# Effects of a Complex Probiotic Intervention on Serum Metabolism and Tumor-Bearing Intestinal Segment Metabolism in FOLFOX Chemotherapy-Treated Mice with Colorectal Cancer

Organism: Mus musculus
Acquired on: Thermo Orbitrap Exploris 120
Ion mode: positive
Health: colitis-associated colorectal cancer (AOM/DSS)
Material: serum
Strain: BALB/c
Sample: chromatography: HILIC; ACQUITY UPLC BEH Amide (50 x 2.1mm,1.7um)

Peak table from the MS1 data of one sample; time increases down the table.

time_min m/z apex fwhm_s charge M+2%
3.74 302.073 1.7e5 4 - -
3.74 467.120 1.7e5 4 - -
3.74 570.458 1.2e5 9 - -
3.74 98.975 9.3e4 32 - -
3.75 705.245 2.5e6 3 1 -
3.75 261.605 1.1e6 3 - -
3.75 559.177 7.5e5 3 - -
3.75 403.135 5.4e5 3 - -
3.75 71.072 4.7e5 3 - -
3.75 86.097 4.7e5 3 - -
3.75 408.643 4.3e5 3 - -
3.75 86.095 4.2e5 3 - -
3.75 101.060 3.4e5 3 - -
3.75 98.982 3.3e5 3 - -
3.75 161.130 2.5e5 4 - -
3.75 71.073 2.4e5 3 - -
3.75 686.203 2.1e5 4 - -
3.75 147.082 2.1e5 9 - -
3.75 236.993 2.0e5 4 - -
3.75 198.974 1.7e5 4 - -
3.75 684.203 1.6e5 6 - -
3.75 102.128 7.7e4 64 - -
3.76 361.087 3.2e6 3 - -
3.76 483.187 2.5e6 3 - -
3.76 404.130 2.5e6 3 1 -
3.76 336.087 2.4e6 3 1 -
3.76 622.173 2.0e6 3 - -
3.76 125.000 1.9e6 3 - -
3.76 523.200 1.9e6 3 - -
3.76 384.066 1.6e6 3 1 -
3.76 530.187 1.6e6 3 - -
3.76 386.120 1.6e6 3 1 -
3.76 521.143 1.6e6 3 - -
3.76 501.197 1.2e6 3 - -
3.76 283.110 1.1e6 3 - -
3.76 539.155 1.1e6 3 - -
3.76 521.181 9.8e5 3 - -
3.76 240.099 8.1e5 3 - -
3.76 426.112 6.5e5 3 - -
3.76 124.997 5.7e5 3 - -
3.76 385.124 4.9e5 3 - -
3.76 383.069 4.6e5 4 - -
3.76 344.074 4.3e5 3 - -
3.76 420.100 4.0e5 3 - -
3.76 98.985 3.7e5 3 - -
3.76 580.185 3.7e5 3 - -
3.76 368.109 3.4e5 3 - -
3.76 225.100 3.1e5 5 - -
3.76 673.221 3.0e5 3 - -
3.76 166.063 2.9e5 3 - -
3.76 691.229 2.4e5 3 - -
3.76 318.077 1.8e5 4 - -
3.77 189.123 1.6e6 3 - -
3.77 432.222 8.8e5 6 1 -
3.77 473.142 8.1e5 3 - -
3.77 360.125 3.0e5 6 - -
3.77 440.061 3.0e5 4 - -
3.77 590.146 2.8e5 4 - -
3.77 244.096 2.7e5 4 - -
3.77 434.128 1.9e5 5 - -
3.77 407.117 1.8e5 5 - -
3.77 217.155 1.8e5 6 - -
3.77 400.116 1.6e5 5 - -
3.77 227.081 1.5e5 4 - -
3.77 540.447 8.3e4 8 - -
3.79 266.076 1.1e6 3 - -
3.79 188.992 7.4e5 3 - -
3.79 286.151 6.3e5 2 - -
3.79 282.050 6.3e5 4 - -
3.79 118.086 5.7e5 67 - -
3.79 400.196 5.5e5 4 - -
3.79 416.117 4.8e5 5 - -
3.79 365.070 3.9e5 6 - -
3.79 189.160 3.0e5 38 - -
3.80 191.040 8.1e5 7 1 -
3.80 188.176 1.1e5 39 - -
3.80 203.114 8.8e4 4 - -
3.80 110.108 7.3e4 8 - -
3.81 169.058 2.1e6 8 1 -
3.81 216.063 1.0e6 3 - -
3.81 185.032 5.2e5 9 - -
3.81 238.045 4.3e5 2 - -
3.81 151.048 2.1e5 8 - -
3.81 198.053 1.4e5 2 - -
3.81 188.035 1.3e5 8 - -
3.81 126.103 1.1e5 18 - -
3.81 259.139 1.1e5 6 - -
3.81 177.025 9.7e4 16 - -
3.81 455.188 9.3e4 4 - -
3.81 125.082 8.1e4 9 - -
3.81 207.014 7.9e4 6 - -
3.81 188.082 7.9e4 6 - -
3.81 190.098 7.6e4 20 - -
3.81 171.089 6.9e4 9 - -
3.81 143.093 6.7e4 7 - -
3.82 120.066 1.4e6 14 1 -
3.82 106.050 6.9e5 13 - -
3.82 133.061 6.5e5 12 - -
3.82 359.125 4.5e5 19 - -
3.82 176.093 2.7e5 3 - -
3.82 172.083 2.5e5 4 - -
3.82 260.027 2.5e5 3 - -
3.82 430.162 2.2e5 15 - -
3.82 152.032 1.9e5 8 - -
3.82 477.170 1.8e5 5 - -
3.82 147.084 1.5e5 9 - -
3.82 459.288 1.4e5 5 2 -
3.82 147.070 1.3e5 4 - -
3.82 215.139 1.1e5 5 - -
3.82 155.043 1.1e5 11 - -
3.82 402.099 9.8e4 18 - -
3.82 159.087 8.8e4 4 - -
3.82 160.097 7.7e4 17 - -
3.82 116.082 6.5e4 13 - -
3.82 141.066 6.4e4 46 - -
3.82 130.056 6.2e4 7 - -
3.82 253.015 6.0e4 5 - -
3.83 332.171 3.6e5 3 - -
3.83 288.087 1.3e5 19 - -
3.83 365.106 1.3e5 5 - -
3.83 388.118 1.3e5 5 - -
3.83 189.135 7.2e4 19 - -
3.83 92.037 6.4e4 53 - -
3.83 305.045 6.4e4 10 - -
3.83 457.162 6.4e4 13 - -
3.85 220.067 7.2e5 8 1 -
3.85 288.144 4.1e5 3 - -
3.85 113.071 3.1e5 9 - -
3.85 141.077 1.2e5 20 - -
3.85 181.058 1.0e5 6 - -
3.85 417.145 8.5e4 5 - -
3.85 114.077 6.0e4 16 - -
3.85 165.066 6.0e4 42 - -
3.86 290.160 2.6e6 2 1 -
3.86 236.041 1.3e5 9 - -
3.86 96.056 1.1e5 20 - -
3.86 199.082 9.0e4 8 - -
3.86 288.228 7.1e4 5 - -
3.86 85.132 6.9e4 18 - -
3.87 214.059 2.5e6 7 1 7
3.87 225.207 4.4e5 82 - -
3.87 383.204 3.7e5 6 1 -
3.87 113.082 2.5e5 19 - -
3.87 115.087 2.3e5 14 - -
3.87 375.099 1.9e5 18 1 -
3.87 87.055 1.6e5 57 - -
3.87 177.100 1.3e5 8 - -
3.87 91.050 1.0e5 20 - -
3.87 373.181 1.0e5 6 - -
3.87 197.140 9.5e4 18 - -
3.87 446.136 8.5e4 13 - -
3.87 147.070 8.4e4 4 - -
3.87 158.092 7.4e4 13 - -
3.87 382.057 7.2e4 4 - -
3.87 208.181 6.2e4 52 - -
3.89 175.072 3.0e6 3 1 -
3.89 136.064 4.6e5 4 - -
3.89 357.213 2.9e5 4 - -
3.89 133.097 2.6e5 19 - -
3.89 89.055 2.4e5 4 - -
3.89 229.130 2.2e5 9 - -
3.89 192.024 1.9e5 4 - -
3.89 107.065 1.5e5 4 - -
3.89 198.038 1.4e5 4 - -
3.89 220.020 1.3e5 6 - -
3.89 157.061 1.0e5 15 - -
3.89 411.084 1.0e5 4 - -
3.89 138.974 9.8e4 9 - -
3.89 153.071 9.2e4 4 - -
3.89 389.102 8.3e4 4 - -
3.89 265.116 6.7e4 19 - -
3.89 360.076 6.5e4 4 - -
3.90 276.144 1.8e6 2 - -
3.90 203.139 1.2e6 11 1 -
3.90 225.121 2.5e5 9 - -
3.90 309.129 2.1e5 5 - -
3.90 134.081 8.3e4 6 - -
3.90 331.111 8.1e4 4 - -
3.90 241.095 6.5e4 9 - -
3.91 334.186 3.4e5 3 - -
3.91 218.125 1.6e5 2 - -
3.93 156.102 9.0e5 3 - -
3.93 176.067 2.7e5 3 - -
3.93 159.088 9.0e4 15 - -
3.95 184.073 1.0e6 3 - -
3.95 256.095 8.8e5 5 1 -
3.95 278.077 6.4e5 4 - -
3.95 280.035 5.0e5 3 - -
3.95 266.160 2.5e5 4 - -
3.95 294.051 2.3e5 4 - -
3.95 220.118 1.2e5 3 - -
3.95 289.072 7.2e4 19 - -
3.95 241.155 6.8e4 15 - -
3.97 129.102 2.8e5 11 - -
3.97 260.172 1.4e5 5 - -
3.97 203.150 1.3e5 21 - -
3.98 306.155 5.7e5 2 - -
3.98 219.098 5.0e5 5 - -
3.98 162.076 3.2e5 7 - -
4.00 468.293 9.5e4 5 - -
